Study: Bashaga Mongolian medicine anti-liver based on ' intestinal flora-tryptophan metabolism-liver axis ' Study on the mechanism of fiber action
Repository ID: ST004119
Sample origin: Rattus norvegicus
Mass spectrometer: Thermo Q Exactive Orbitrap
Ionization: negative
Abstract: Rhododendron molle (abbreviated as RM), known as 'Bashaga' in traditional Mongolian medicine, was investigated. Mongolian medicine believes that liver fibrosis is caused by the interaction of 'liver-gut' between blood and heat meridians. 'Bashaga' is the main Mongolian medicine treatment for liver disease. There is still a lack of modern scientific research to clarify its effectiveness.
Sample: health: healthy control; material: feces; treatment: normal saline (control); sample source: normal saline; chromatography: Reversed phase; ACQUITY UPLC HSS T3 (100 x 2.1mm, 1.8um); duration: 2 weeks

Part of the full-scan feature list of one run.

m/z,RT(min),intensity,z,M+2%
275.9384,10.54,3.8e4,-,-
154.0361,10.54,3.2e4,-,-
145.0499,10.54,2.6e4,-,-
300.0575,10.54,2.5e4,-,-
316.9477,10.57,4.6e5,-,-
414.1271,10.57,3.5e5,-,-
194.9051,10.57,3.4e5,-,-
424.1563,10.57,3.2e5,1,-
121.0282,10.57,3.2e5,-,-
781.3050,10.57,3.0e5,-,-
353.9544,10.57,2.9e5,-,-
181.0709,10.57,2.9e5,-,-
180.9722,10.57,2.9e5,-,-
285.9670,10.57,2.6e5,-,-
469.2571,10.57,2.6e5,-,-
142.9279,10.57,2.3e5,-,-
384.9353,10.57,2.3e5,-,-
497.2945,10.57,2.2e5,1,-
452.9228,10.57,2.0e5,-,-
356.0470,10.57,1.8e5,-,-
115.9235,10.57,1.7e5,-,-
160.9345,10.57,1.5e5,-,-
328.0523,10.57,1.5e5,-,-
209.0661,10.57,1.4e5,-,-
479.0829,10.57,1.4e5,-,-
328.9038,10.57,1.3e5,-,-
543.3352,10.57,1.2e5,-,-
115.9153,10.57,1.2e5,-,-
237.0613,10.57,1.2e5,-,-
136.0254,10.57,1.0e5,-,-
331.9728,10.57,8.2e4,-,-
587.4313,10.57,7.9e4,-,-
303.0303,10.57,5.0e4,-,-
534.1542,10.57,3.7e4,-,-
273.0387,10.57,3.3e4,-,-
123.0076,10.57,2.9e4,-,-
176.0344,10.57,2.8e4,-,-
163.0602,10.57,2.2e4,-,-
467.3277,10.61,2.7e5,-,-
575.2681,10.61,2.6e5,-,-
329.0282,10.61,2.2e5,-,-
115.9151,10.61,1.8e5,-,-
146.9206,10.61,1.6e5,-,-
493.3513,10.61,1.2e5,-,-
525.2886,10.61,9.8e4,-,-
617.5105,10.61,8.2e4,-,-
519.3666,10.61,7.5e4,-,-
178.8392,10.61,7.0e4,-,-
438.9317,10.61,6.4e4,-,-
180.8393,10.61,6.4e4,-,-
137.9657,10.61,2.2e4,-,-
547.0711,10.64,1.6e5,1,-
185.9680,10.64,8.8e4,-,-
473.3636,10.64,7.0e4,-,-
216.9441,10.64,5.3e4,-,-
142.0400,10.64,2.1e4,-,-
214.8588,10.68,9.5e4,-,-
174.8863,10.68,8.8e4,-,-
116.8932,10.68,6.0e4,-,-
257.8565,10.68,4.3e4,-,-
341.8240,10.68,2.3e4,-,-
412.2887,10.71,7.4e4,-,-
470.2608,10.71,7.1e4,-,-
359.8630,10.71,6.6e4,-,-
600.5204,10.71,5.7e4,-,-
265.0565,10.71,4.3e4,-,-
537.8998,10.71,2.6e4,-,-
229.9157,10.71,2.3e4,-,-
365.9527,10.71,1.7e4,-,-
461.3640,10.75,9.9e4,-,-
115.9538,10.75,4.9e4,-,-
554.8900,10.75,3.3e4,-,-
104.0241,10.75,2.0e4,-,-
267.9280,10.79,1.9e5,-,-
566.3540,10.79,1.8e5,-,-
491.2835,10.79,9.9e4,1,-
401.9254,10.79,7.3e4,-,-
304.9372,10.79,4.6e4,-,-
102.9555,10.79,4.4e4,-,-
149.0094,10.79,4.0e4,-,-
241.8988,10.79,2.2e4,-,-
588.4340,10.79,2.0e4,-,-
429.1736,10.82,2.6e5,1,-
455.2110,10.82,2.3e5,-,-
265.9507,10.82,1.5e5,-,-
613.4442,10.82,1.1e5,1,-
191.1070,10.82,5.8e4,-,-
427.8503,10.82,5.7e4,-,-
266.9848,10.82,4.3e4,-,-
157.0109,10.82,2.3e4,-,-
182.0063,10.82,2.1e4,-,-
396.1461,10.82,1.5e4,-,-
237.8391,10.82,1.5e4,-,-
255.9218,10.86,5.6e4,-,-
106.0398,10.86,5.1e4,-,-
698.4213,10.86,4.0e4,-,-
391.8007,10.86,4.0e4,-,-
344.8423,10.86,3.6e4,-,-
467.8437,10.86,3.5e4,-,-
409.7911,10.86,2.3e4,-,-
380.9003,10.86,2.2e4,-,-
425.8769,10.86,2.1e4,-,-
417.3375,10.89,3.1e5,1,-
463.3430,10.89,1.8e5,-,-
313.2385,10.89,1.5e5,-,-
238.8352,10.89,1.1e5,-,-
517.2622,10.89,1.0e5,-,-
282.9407,10.89,7.5e4,-,-
485.3251,10.89,6.3e4,-,-
376.8532,10.89,6.1e4,-,-
145.0498,10.89,4.9e4,-,-
352.9055,10.89,4.6e4,-,-
691.3877,10.89,2.1e4,-,-
202.8815,10.89,2.1e4,-,-
272.9119,10.89,2.0e4,-,-
284.8412,10.93,3.3e5,1,-
380.3169,10.93,2.1e5,1,-
121.9429,10.93,1.1e5,-,-
652.4407,10.93,9.3e4,-,-
698.9095,10.93,5.3e4,-,-
444.8405,10.93,4.3e4,-,-
115.9267,10.93,4.1e4,-,-
206.9210,10.93,4.0e4,-,-
578.7459,10.93,2.2e4,-,-
271.9791,10.93,2.0e4,-,-
222.8404,10.96,4.1e5,-,-
212.9104,10.96,9.2e4,-,-
408.7909,10.96,8.7e4,-,-
214.9529,10.96,6.3e4,-,-
280.9752,10.96,6.0e4,-,-
297.8884,10.96,5.5e4,-,-
382.8661,10.96,5.1e4,-,-
356.9563,10.96,4.4e4,-,-
116.9335,10.96,4.3e4,-,-
308.8656,10.96,4.3e4,-,-
571.8797,10.96,3.5e4,-,-
224.8390,10.96,2.2e4,-,-
478.8211,10.96,1.8e4,-,-
323.8132,11.00,1.8e5,1,-
202.9057,11.00,1.4e5,-,-
219.8718,11.00,6.9e4,-,-
486.9031,11.00,5.4e4,-,-
354.8710,11.00,4.7e4,-,-
455.9218,11.00,4.6e4,-,-
429.8198,11.00,4.1e4,-,-
348.9627,11.00,3.9e4,-,-
207.1021,11.00,3.8e4,-,-
347.8609,11.00,3.8e4,-,-
144.9172,11.00,3.6e4,-,-
571.4362,11.00,3.6e4,-,-
225.1493,11.00,3.4e4,-,-
461.8310,11.00,3.4e4,-,-
323.9093,11.03,6.9e4,-,-
269.2123,11.03,6.5e4,-,-
236.9493,11.03,4.5e4,-,-
490.1517,11.07,3.2e5,1,-
119.9457,11.07,3.0e5,-,-
483.2421,11.07,2.7e5,1,-
279.0095,11.07,2.2e5,-,-
321.0435,11.07,1.9e5,-,-
363.9873,11.07,1.7e5,-,-
464.1356,11.07,1.6e5,-,-
370.9444,11.07,1.6e5,-,-
480.2423,11.07,1.5e5,-,-
406.0212,11.07,1.3e5,-,-
346.9973,11.07,1.2e5,-,-
197.9625,11.07,1.1e5,-,-
116.0241,11.07,9.2e4,-,-
146.9589,11.07,8.8e4,-,-
364.9815,11.07,8.6e4,-,-
301.0332,11.07,8.0e4,-,-
117.0181,11.07,7.4e4,-,-
183.9336,11.07,2.9e4,-,-
404.9247,11.07,2.3e4,-,-
118.8985,11.10,3.6e5,-,-
194.9051,11.10,2.7e5,-,-
120.8955,11.10,1.9e5,-,-
152.8856,11.10,1.8e5,-,-
134.8878,11.10,1.3e5,-,-
147.9620,11.10,1.1e5,-,-
134.9353,11.10,5.9e4,-,-
211.9139,11.10,3.4e4,-,-
213.0145,11.10,3.3e4,-,-
174.0011,11.10,2.3e4,-,-
299.2591,11.14,3.5e5,-,-
197.8073,11.14,1.9e5,-,-
499.3101,11.14,1.5e5,-,-
223.8405,11.14,1.1e5,-,-
511.7791,11.14,8.4e4,-,-
220.8459,11.14,7.4e4,-,-
393.8434,11.14,6.9e4,-,-
204.9313,11.14,3.1e4,-,-
116.8943,11.14,2.8e4,-,-
146.0350,11.14,2.6e4,-,-
129.0545,11.14,2.3e4,-,-
350.9282,11.17,1.5e5,-,-
310.8419,11.17,1.4e5,-,-
155.8646,11.17,1.3e5,-,-
435.9057,11.17,9.6e4,-,-
426.8011,11.17,8.5e4,-,-
503.8933,11.17,5.1e4,-,-
231.8989,11.17,4.5e4,-,-
302.8074,11.17,3.0e4,-,-
369.2096,11.17,2.2e4,-,-
115.9236,11.21,2.0e5,-,-
295.2278,11.21,1.4e5,-,-
193.0863,11.21,1.1e5,-,-
357.8894,11.21,9.6e4,-,-
387.9349,11.21,8.9e4,-,-
514.7973,11.21,5.9e4,-,-
119.0238,11.21,2.9e4,-,-
146.9207,11.25,2.6e5,-,-
353.1637,11.25,2.3e5,-,-
356.0471,11.25,9.8e4,-,-
116.9324,11.25,9.8e4,-,-
216.9442,11.25,8.1e4,-,-
481.3322,11.25,6.4e4,-,-
429.8194,11.25,3.3e4,-,-
394.3323,11.28,1.7e5,-,-
115.8868,11.28,7.6e4,-,-
199.9110,11.28,6.2e4,-,-
134.0348,11.28,2.3e4,-,-
202.8623,11.28,2.1e4,-,-
235.8196,11.32,2.7e5,-,-
195.8102,11.32,1.4e5,-,-
199.8043,11.32,1.1e5,-,-
525.3254,11.32,9.0e4,-,-
493.7688,11.32,8.4e4,-,-
216.8799,11.35,4.5e5,-,-
236.8167,11.35,4.3e5,-,-
431.1900,11.35,2.6e5,-,-
397.3322,11.35,2.5e5,-,-
218.8760,11.35,2.3e5,-,-
521.2579,11.35,1.9e5,-,-
363.9872,11.35,1.9e5,-,-
374.8796,11.35,1.4e5,-,-
147.9619,11.35,1.2e5,-,-
232.8251,11.35,1.2e5,-,-
432.1916,11.35,1.2e5,-,-
220.8726,11.35,1.1e5,-,-
457.3287,11.35,1.1e5,-,-
459.8572,11.35,9.2e4,-,-
245.0025,11.35,8.1e4,-,-
442.8667,11.35,5.2e4,-,-
513.0421,11.35,3.6e4,-,-
297.7331,11.35,3.5e4,-,-
218.9008,11.35,3.5e4,-,-
138.8889,11.39,3.2e5,-,-
249.9967,11.39,2.9e5,-,-
115.9152,11.39,2.5e5,-,-
575.4639,11.39,2.4e5,-,-
617.5103,11.39,2.1e5,-,-
178.8428,11.39,1.9e5,-,-
654.4573,11.39,1.6e5,-,-
573.4519,11.39,1.6e5,-,-
137.9656,11.39,1.2e5,-,-
129.0124,11.39,1.1e5,-,-
353.9547,11.39,1.1e5,-,-
169.8332,11.39,1.0e5,-,-
525.2877,11.39,8.9e4,-,-
187.9087,11.39,2.4e4,-,-
400.1478,11.42,3.6e5,-,-
309.1743,11.42,3.1e5,-,-
160.0241,11.42,2.6e5,-,-
589.4475,11.42,2.6e5,1,-
479.2839,11.42,2.4e5,-,-
264.9445,11.42,2.3e5,-,-
785.3362,11.42,2.3e5,-,-
328.0523,11.42,2.2e5,-,-
148.9691,11.42,2.1e5,-,-
134.8989,11.42,1.8e5,-,-
176.8424,11.42,1.8e5,-,-
379.1562,11.42,1.7e5,-,-
367.9183,11.42,1.5e5,-,-
134.8886,11.42,1.5e5,-,-
180.8404,11.42,1.4e5,-,-
134.8639,11.42,1.4e5,-,-
180.9995,11.42,1.3e5,-,-
145.9257,11.42,1.3e5,-,-
160.9344,11.42,1.3e5,-,-
418.9158,11.42,1.3e5,-,-
146.9266,11.42,1.2e5,-,-
216.9440,11.42,1.1e5,-,-
402.1452,11.42,1.0e5,-,-
259.9504,11.42,9.8e4,-,-
495.2784,11.42,9.3e4,-,-
302.9569,11.42,9.2e4,-,-
621.4732,11.42,3.7e4,-,-
596.2879,11.42,3.6e4,-,-
396.1461,11.46,3.2e5,-,-
115.8858,11.46,1.4e5,-,-
497.2943,11.46,1.3e5,-,-
356.0473,11.46,1.2e5,-,-
423.3481,11.46,9.4e4,-,-
204.9239,11.46,6.6e4,-,-
159.9182,11.49,2.0e5,-,-
202.8568,11.49,1.7e5,-,-
218.8245,11.49,1.7e5,-,-
177.9077,11.49,1.5e5,-,-
452.8962,11.49,1.4e5,-,-
130.9278,11.49,1.0e5,-,-
507.4417,11.49,1.0e5,-,-
574.4540,11.49,7.5e4,-,-
537.8736,11.49,6.8e4,-,-
100.9247,11.49,6.3e4,-,-
163.0252,11.49,3.6e4,-,-
200.8855,11.49,3.2e4,-,-
371.8613,11.53,2.7e5,-,-
115.9239,11.53,2.7e5,-,-
102.9307,11.53,2.3e5,-,-
133.9225,11.53,2.2e5,-,-
541.8165,11.53,1.5e5,-,-
118.8984,11.53,1.5e5,-,-
248.9215,11.53,1.4e5,-,-
481.1240,11.53,1.1e5,-,-
163.9111,11.53,1.0e5,-,-
237.8169,11.53,9.8e4,-,-
145.9178,11.53,8.6e4,-,-
480.2871,11.53,8.4e4,-,-
128.9273,11.53,7.7e4,-,-
289.9019,11.53,7.7e4,-,-
146.0349,11.53,7.4e4,-,-
410.1616,11.53,7.3e4,-,-
163.9169,11.53,6.6e4,-,-
463.1595,11.53,5.9e4,-,-
134.8512,11.53,5.7e4,-,-
382.9431,11.53,5.6e4,-,-
149.0094,11.53,5.2e4,-,-
226.8299,11.56,4.1e5,-,-
463.2889,11.56,2.2e5,1,-
286.8839,11.56,1.8e5,-,-
299.9309,11.56,1.3e5,-,-
626.7936,11.56,1.1e5,-,-
566.1010,11.56,8.7e4,-,-
180.8413,11.56,8.6e4,-,-
397.1494,11.56,8.4e4,-,-
220.8220,11.56,7.7e4,-,-
478.8207,11.56,7.5e4,-,-
270.7783,11.56,7.5e4,-,-
265.1481,11.56,6.5e4,-,-
442.0905,11.56,6.4e4,-,-
158.9382,11.56,3.2e4,-,-
235.9515,11.56,2.9e4,-,-
115.9057,11.56,2.7e4,-,-
302.8073,11.56,2.2e4,-,-
456.8390,11.60,2.9e5,-,-
408.7907,11.60,9.4e4,-,-
134.9206,11.60,5.7e4,-,-
238.8355,11.60,5.0e4,-,-
198.8637,11.63,2.6e5,-,-
495.3148,11.63,1.0e5,-,-
244.8486,11.63,9.1e4,-,-
254.7936,11.63,6.0e4,-,-
711.7706,11.63,5.5e4,-,-
593.4788,11.67,4.0e5,1,-
519.2415,11.67,2.0e5,1,-
604.2173,11.67,1.1e5,-,-
656.4739,11.67,7.3e4,-,-
266.9846,11.67,5.3e4,-,-
651.0783,11.67,4.9e4,-,-
256.7908,11.67,2.2e4,-,-
171.0191,11.67,2.0e4,-,-
253.7937,11.71,2.3e5,-,-
255.7908,11.71,1.5e5,-,-
397.8137,11.71,8.7e4,-,-
314.8349,11.71,5.6e4,-,-
125.9277,11.74,1.6e5,-,-
227.9062,11.74,8.3e4,-,-
679.3503,11.74,5.9e4,-,-
578.7459,11.74,4.5e4,-,-
206.9497,11.74,2.0e4,-,-
637.7992,11.74,1.6e4,-,-
397.3321,11.78,3.6e5,-,-
243.9111,11.78,7.5e4,-,-
161.8836,11.78,5.7e4,-,-
224.8267,11.78,4.7e4,-,-
486.2859,11.78,4.7e4,-,-
130.0399,11.78,2.3e4,-,-
220.8458,11.78,1.8e4,-,-
115.0025,11.78,1.8e4,-,-
449.3637,11.81,9.8e4,-,-
521.2584,11.81,9.7e4,-,-
614.9524,11.81,8.4e4,-,-
351.9623,11.81,4.6e4,-,-
119.0238,11.81,4.1e4,-,-
423.3481,11.85,3.9e5,1,-
534.9224,11.85,1.9e5,-,-
223.8720,11.85,6.9e4,-,-
200.9540,11.85,6.3e4,-,-
166.0217,11.85,5.6e4,-,-
332.9321,11.85,5.5e4,-,-
366.9400,11.88,3.0e5,-,-
558.9247,11.88,2.0e5,-,-
221.8741,11.88,1.5e5,-,-
368.9369,11.88,9.7e4,-,-
147.0124,11.88,3.4e4,-,-
648.7765,11.88,2.0e4,-,-
560.9214,11.92,8.6e4,-,-
527.3049,11.92,7.6e4,-,-
482.7914,11.92,5.6e4,-,-
